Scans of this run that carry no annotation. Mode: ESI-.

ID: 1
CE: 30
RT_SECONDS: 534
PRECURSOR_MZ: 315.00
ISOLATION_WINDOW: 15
57.0332 <15>
59.0122 <5>
61.9869 <4>
73.0278 <5>
87.0073 <15>
96.9583 <5>
97.0645 <9>
99.0436 <14>
104.9524 <7>
112.9842 <95>
146.9599 <10>
174.9550 <7>
183.0109 <57>
184.0168 <8>
199.1691 <5>
311.1682 <100>
311.2936 <4>
312.1714 <21>
313.1691 <9>

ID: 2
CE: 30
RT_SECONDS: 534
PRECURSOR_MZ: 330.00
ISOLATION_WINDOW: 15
57.0332 <14>
59.0123 <5>
61.9868 <9>
68.9943 <70>
73.0279 <6>
87.0074 <15>
95.0486 <6>
96.9588 <5>
97.0644 <9>
99.0436 <5>
112.9841 <4>
113.0591 <5>
166.9925 <40>
183.0110 <73>
184.0165 <8>
197.0269 <5>
255.2331 <8>
325.1838 <100>
326.1874 <23>
327.1808 <6>
327.3088 <15>
329.1594 <4>

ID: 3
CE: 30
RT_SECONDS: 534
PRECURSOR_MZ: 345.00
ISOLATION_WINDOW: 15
57.0331 <29>
59.0125 <19>
61.9869 <5>
71.0122 <5>
73.0283 <6>
79.9559 <6>
83.0487 <6>
87.0072 <27>
92.9265 <9>
95.0487 <7>
96.9585 <6>
97.0644 <14>
99.0437 <5>
102.9555 <9>
102.9873 <6>
112.9839 <7>
113.0593 <6>
115.0374 <4>
117.0035 <6>
127.1115 <6>
130.9823 <13>
132.9803 <8>
143.0705 <5>
146.9607 <5>
180.9646 <8>
183.0110 <73>
184.0149 <8>
184.9532 <4>
185.0066 <5>
283.2636 <23>
339.1995 <100>
339.2901 <16>
339.3277 <7>
340.2028 <22>
341.2031 <8>
343.3023 <7>

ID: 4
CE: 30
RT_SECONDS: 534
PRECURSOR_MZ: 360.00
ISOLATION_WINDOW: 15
57.0331 <93>
59.0124 <69>
61.9868 <34>
71.0127 <19>
73.0279 <46>
83.0488 <35>
87.0073 <81>
92.9264 <60>
94.9237 <26>
95.0487 <22>
96.9587 <27>
97.0645 <61>
99.0438 <21>
102.9554 <100>
104.9521 <32>
112.9844 <70>
113.0594 <32>
127.0391 <17>
130.9824 <69>
134.0360 <28>
139.0752 <23>
146.9600 <50>
149.0587 <21>
154.1756 <17>
158.9776 <62>
160.9753 <27>
180.9649 <43>
183.0114 <23>
190.9434 <17>
194.9809 <77>
195.9830 <21>
222.9758 <51>
297.1517 <34>
353.3419 <17>
357.1916 <23>
358.1975 <18>

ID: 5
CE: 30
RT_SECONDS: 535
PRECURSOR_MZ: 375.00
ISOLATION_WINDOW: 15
57.0332 <53>
59.0123 <33>
60.1110 <8>
61.9869 <11>
71.0123 <20>
73.0280 <16>
83.0487 <16>
85.0278 <11>
87.0074 <54>
95.0490 <27>
97.0646 <37>
99.0438 <13>
102.9554 <100>
104.9526 <35>
112.9843 <100>
113.0594 <26>
143.0695 <13>
146.9599 <43>
167.6459 <10>
174.9547 <83>
181.0013 <20>
183.0114 <20>
194.9808 <29>
196.9789 <11>
208.9967 <23>
229.4283 <11>
236.9896 <30>
238.9303 <13>
311.1685 <81>
312.1736 <16>
367.3572 <13>
368.3613 <29>

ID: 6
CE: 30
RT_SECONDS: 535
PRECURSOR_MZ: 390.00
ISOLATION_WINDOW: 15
57.0332 <30>
57.9432 <5>
59.0124 <13>
61.9868 <7>
71.0125 <10>
71.0493 <7>
73.0281 <15>
73.5277 <6>
74.6108 <5>
83.0489 <16>
85.0284 <9>
86.8788 <6>
87.0071 <40>
92.9262 <7>
95.0489 <11>
95.2777 <5>
96.9589 <6>
97.0281 <7>
97.0641 <28>
99.0437 <17>
112.9841 <100>
113.0594 <12>
134.1250 <6>
135.4243 <7>
140.0607 <6>
143.0697 <10>
183.0113 <11>
208.9966 <10>
216.7522 <6>
248.9600 <7>
255.2332 <11>
283.4532 <7>
325.1848 <31>
355.3338 <7>
369.1104 <9>
389.2240 <7>

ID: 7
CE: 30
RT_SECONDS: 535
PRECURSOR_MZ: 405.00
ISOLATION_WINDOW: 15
50.1015 <13>
50.7221 <16>
57.0332 <100>
59.0124 <50>
61.9869 <34>
71.6146 <17>
71.7429 <18>
73.0280 <33>
81.0781 <14>
83.0487 <21>
84.0856 <18>
87.0073 <82>
92.9264 <19>
95.0487 <43>
97.0643 <51>
99.0438 <49>
102.9554 <54>
112.9843 <63>
113.0593 <36>
115.9190 <21>
139.0751 <19>
143.0703 <21>
183.0113 <23>
196.5617 <18>
259.0254 <22>
269.9311 <20>
339.1994 <40>
377.0516 <26>

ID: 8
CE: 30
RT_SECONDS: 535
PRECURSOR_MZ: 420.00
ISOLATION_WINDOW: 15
56.9228 <8>
57.0332 <53>
59.0125 <19>
61.9870 <9>
66.9527 <10>
71.0125 <9>
73.0281 <9>
79.3328 <8>
82.5974 <8>
83.0487 <29>
85.0280 <11>
87.0072 <51>
88.7850 <8>
92.9264 <18>
94.9234 <19>
95.0488 <15>
97.0646 <43>
99.0442 <12>
102.9554 <37>
104.9526 <9>
111.0801 <9>
112.9842 <100>
113.0593 <20>
136.9311 <11>
143.0706 <14>
146.9606 <9>
162.8046 <9>
183.0126 <9>
194.9813 <37>
208.9570 <9>
218.5977 <8>
222.9758 <19>
311.1686 <10>
389.2519 <13>

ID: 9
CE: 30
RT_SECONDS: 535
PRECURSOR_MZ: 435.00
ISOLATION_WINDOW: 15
52.8895 <5>
57.0331 <32>
58.5642 <4>
59.0123 <13>
59.0768 <4>
61.9869 <9>
64.7461 <5>
73.0280 <9>
83.0487 <11>
86.1991 <5>
87.0072 <26>
92.9266 <17>
94.9235 <8>
95.0487 <10>
96.9587 <6>
97.0645 <25>
99.0438 <10>
102.9554 <54>
104.9521 <14>
107.9640 <5>
112.9509 <4>
112.9595 <6>
112.9842 <100>
113.0595 <13>
130.9830 <9>
137.0594 <6>
143.0703 <6>
146.9597 <14>
153.3923 <6>
160.9752 <10>
174.9527 <6>
208.9969 <16>
236.9923 <6>
237.9923 <6>
330.9549 <7>
403.2721 <18>

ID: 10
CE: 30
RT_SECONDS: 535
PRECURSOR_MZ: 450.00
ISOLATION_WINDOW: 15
57.0331 <18>
59.0124 <14>
61.9870 <7>
73.0280 <7>
83.0488 <13>
85.0276 <5>
87.0074 <15>
97.0646 <12>
99.0439 <7>
102.9556 <10>
104.9523 <4>
112.9842 <100>
113.0596 <7>
143.0701 <7>
146.9598 <10>
169.0856 <5>
174.9553 <15>
194.9811 <12>
248.9590 <7>
262.9699 <5>
316.9468 <6>

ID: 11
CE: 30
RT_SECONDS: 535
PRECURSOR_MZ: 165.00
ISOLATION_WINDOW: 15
68.9943 <100>
102.9872 <4>
130.9823 <6>

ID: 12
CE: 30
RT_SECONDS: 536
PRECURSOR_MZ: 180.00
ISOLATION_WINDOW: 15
57.0331 <10>
59.0125 <10>
61.9870 <5>
73.0279 <6>
76.9685 <17>
83.0487 <6>
87.0073 <14>
89.0382 <5>
94.9790 <19>
97.0642 <12>
105.0332 <6>
108.9948 <36>
110.9745 <5>
110.9912 <5>
111.0800 <9>
112.9842 <64>
118.9649 <60>
125.0960 <7>
129.0543 <4>
133.0282 <18>
135.0439 <8>
138.9509 <10>
141.1270 <4>
146.9598 <100>
150.9523 <4>
153.0179 <11>
154.9461 <24>
168.9618 <72>
169.9615 <8>
174.9548 <8>
177.0182 <53>
178.0211 <7>
179.0341 <5>

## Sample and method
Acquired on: Thermo Q Exactive Orbitrap
Run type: standard
Material: small molecule standard mixes
Method: negative ion mode, C18 reversed phase
Run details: sample source: standards (STD); chromatography: Reversed phase; Thermo Hypersil GOLD aQ C18 (100 x 2.1mm,1.9um)
Study: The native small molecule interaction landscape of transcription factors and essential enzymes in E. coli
